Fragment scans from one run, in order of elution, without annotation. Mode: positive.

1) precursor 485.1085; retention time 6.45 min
m/e          intensity
308.956      4
355.148      3
482.267      3
485.107      100

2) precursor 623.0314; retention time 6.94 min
m/e          intensity
289.931      7
291.927      4
311.937      4
331.944      11
351.951      7
353.946      5
393.964      19
413.970      11
415.967      10
455.983      15
457.978      4
475.989      18
477.985      34
478.985      4
540.004      87
541.006      10
558.015      27
623.032      100

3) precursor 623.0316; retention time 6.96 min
m/e          intensity
269.924      4
289.933      5
290.916      4
331.945      9
351.953      6
353.947      4
393.964      19
395.959      5
413.972      11
415.967      11
455.983      16
457.980      6
475.990      16
477.986      33
540.004      89
541.007      9
558.015      26
623.032      100

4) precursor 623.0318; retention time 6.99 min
m/e          intensity
269.923      4
289.931      4
290.916      4
291.927      4
331.945      10
351.951      8
353.946      5
393.963      21
395.959      4
413.970      12
415.966      11
455.981      16
457.980      7
475.990      16
477.985      34
478.984      4
540.004      86
541.008      10
558.014      29
623.032      100

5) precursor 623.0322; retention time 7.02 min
m/e          intensity
287.936      4
289.931      6
290.917      4
331.944      9
351.951      7
391.967      4
393.964      18
413.971      12
415.966      10
455.983      16
457.979      5
475.990      20
477.986      33
478.985      4
540.005      88
541.006      9
558.015      27
623.031      100

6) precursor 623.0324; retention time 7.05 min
m/e          intensity
289.932      6
331.944      9
351.952      5
353.947      4
373.957      4
393.964      16
413.972      10
415.966      10
455.984      14
457.982      6
475.989      16
477.985      28
540.004      77
541.007      8
558.015      25
623.032      100

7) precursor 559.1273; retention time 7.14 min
m/e          intensity
301.200      2
559.130      100

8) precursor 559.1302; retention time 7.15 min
m/e          intensity
90.947       1
128.928      2
158.941      1
559.130      100

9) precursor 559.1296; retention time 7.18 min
m/e          intensity
357.057      1
559.129      100

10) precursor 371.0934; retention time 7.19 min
m/e          intensity
73.015       19
91.030       5
149.024      6
167.035      15
169.015      6
225.024      7
250.954      12
265.006      8
266.009      9
266.987      46
267.983      11
268.964      30
269.966      6
279.964      4
281.038      5
282.040      9
283.023      15
284.997      100
285.993      11
287.000      10
299.048      29
300.049      9
301.046      8
303.009      19
305.008      5
355.067      11

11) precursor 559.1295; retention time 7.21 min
m/e          intensity
90.948       2
158.943      3
179.091      2
184.867      3
288.835      2
288.910      2
559.130      100

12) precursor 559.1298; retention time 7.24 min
m/e          intensity
90.948       2
128.930      2
158.943      3
184.876      2
236.916      2
377.751      3
559.130      100

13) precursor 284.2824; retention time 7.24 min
m/e          intensity
69.039       4
74.907       4
83.058       4
88.046       10
102.065      5
105.041      6
121.078      4
159.093      4
209.062      4
240.253      5
284.283      100

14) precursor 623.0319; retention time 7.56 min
m/e          intensity
269.923      5
287.935      4
289.932      6
290.917      4
291.927      4
329.948      5
331.943      11
351.951      8
353.945      4
373.958      4
393.964      20
395.959      4
413.971      12
415.966      14
455.983      19
457.978      7
475.989      19
477.984      38
478.984      4
540.005      94
541.008      10
558.016      34
623.032      100

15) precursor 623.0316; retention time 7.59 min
m/e          intensity
269.925      4
289.931      6
290.915      4
331.943      11
351.951      6
393.963      17
395.959      4
413.971      13
415.968      11
455.982      16
457.979      5
475.991      18
477.984      32
478.984      4
540.004      84
541.007      9
558.015      24
623.031      100

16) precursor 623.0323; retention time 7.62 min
m/e          intensity
287.934      3
289.931      5
331.944      8
351.950      6
353.948      5
393.964      19
395.959      3
413.971      12
415.968      12
455.982      16
457.978      5
475.989      19
477.985      30
540.004      81
541.007      9
558.016      24
559.019      4
623.032      100

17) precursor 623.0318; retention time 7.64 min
m/e          intensity
289.930      6
331.944      10
351.951      7
353.949      4
393.964      18
413.973      12
415.967      12
455.983      16
457.979      5
475.991      18
477.985      31
540.003      84
541.007      9
558.016      26
623.032      100

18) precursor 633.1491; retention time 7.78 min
m/e          intensity
90.949       2
140.043      2
158.941      2
184.867      3
226.867      2
226.937      2
242.832      2
284.802      2
346.779      4
633.149      100

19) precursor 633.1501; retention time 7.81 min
m/e          intensity
184.870      2
223.048      1
226.936      1
284.998      1
286.003      1
300.053      1
301.048      1
355.059      1
356.067      1
357.059      1
633.151      100

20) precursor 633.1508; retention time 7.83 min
m/e          intensity
184.872      3
299.053      1
346.789      1
351.191      1
355.067      1
356.060      1
357.063      1
361.023      1
362.839      1
633.149      100

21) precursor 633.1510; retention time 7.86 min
m/e          intensity
184.870      12
268.803      3
346.778      3
355.063      3
405.736      3
446.703      3
633.151      100

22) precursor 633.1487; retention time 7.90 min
m/e          intensity
80.919       6
184.871      6
185.869      4
218.857      3
226.939      4
285.807      5
294.856      6
346.785      4
446.715      4
633.151      100

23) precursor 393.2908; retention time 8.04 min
m/e          intensity
71.055       6
82.914       3
149.001      100
150.004      7
158.942      3
167.018      4
184.870      15
186.028      3
226.932      3

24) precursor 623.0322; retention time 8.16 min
m/e          intensity
269.924      4
289.932      5
290.916      4
331.944      9
351.951      7
353.946      4
393.964      18
413.971      9
415.966      10
455.981      15
457.979      5
475.990      19
477.984      32
540.004      79
541.008      10
558.015      26
623.032      100

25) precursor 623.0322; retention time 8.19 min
m/e          intensity
269.923      4
289.931      5
290.915      5
331.943      10
351.951      7
353.947      4
393.964      18
413.971      11
415.967      12
455.983      16
457.979      5
475.989      18
477.986      29
478.986      4
540.005      86
541.007      9
558.015      29
623.032      100

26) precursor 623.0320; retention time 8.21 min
m/e          intensity
269.925      4
287.935      4
289.931      5
290.915      4
329.949      4
331.943      11
351.951      8
353.946      4
393.965      20
395.957      4
413.971      14
415.966      12
455.983      17
457.979      6
475.989      21
477.986      34
478.987      4
540.003      86
541.008      9
558.014      28
623.032      100

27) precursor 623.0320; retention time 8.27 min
m/e          intensity
269.924      4
287.935      4
289.931      6
291.927      4
331.944      10
351.952      8
353.948      4
393.963      19
413.972      14
415.966      13
455.983      18
457.980      6
475.990      22
477.985      35
478.984      4
540.004      88
541.006      12
558.015      30
623.031      100

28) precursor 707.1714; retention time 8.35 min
m/e          intensity
140.045      1
158.943      1
167.033      1
184.871      3
200.937      1
282.806      1
284.801      2
286.998      1
299.041      1
312.823      1
342.758      2
346.783      1
353.792      2
355.059      1
356.067      1
357.060      2
358.059      1
361.018      1
373.095      1
446.709      1
707.172      100

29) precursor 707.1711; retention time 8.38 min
m/e          intensity
184.869      1
200.933      1
207.011      1
223.046      1
225.056      1
226.930      1
283.044      1
284.803      1
284.997      2
299.052      1
300.051      1
332.812      1
344.785      1
355.061      1
356.067      1
357.061      2
358.059      1
359.021      1
361.019      1
362.013      1
373.093      1
429.081      1
431.093      1
705.459      1
707.171      100

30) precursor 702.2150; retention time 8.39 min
m/e          intensity
80.917       18
158.942      24
167.036      23
184.871      47
200.935      19
223.050      43
226.938      18
266.990      18
284.997      37
299.050      51
341.202      20
346.781      55
353.796      18
355.062      100
356.061      28
359.019      22
371.091      39
429.079      30
446.708      36
559.518      21

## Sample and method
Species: Cyanobacteria
MS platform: maXis
Study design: Cyanobacteria crude extracts and solid-phase extraction (SPE) fractions were analysed by LC-MS/MS for molecular networking. The runs include extracts, fractions, pooled QC and methanol blanks, with no designed comparison between conditions.
Preparation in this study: Extracts and SPE fractions; UltiMate 3000 UPLC, Kinetex 1.7 um C18 column (50x2.1 mm), maXis Impact HD Q-TOF with ESI, Bruker.
Sample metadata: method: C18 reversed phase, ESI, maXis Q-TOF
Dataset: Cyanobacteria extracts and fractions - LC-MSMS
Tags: Cyanobacteria
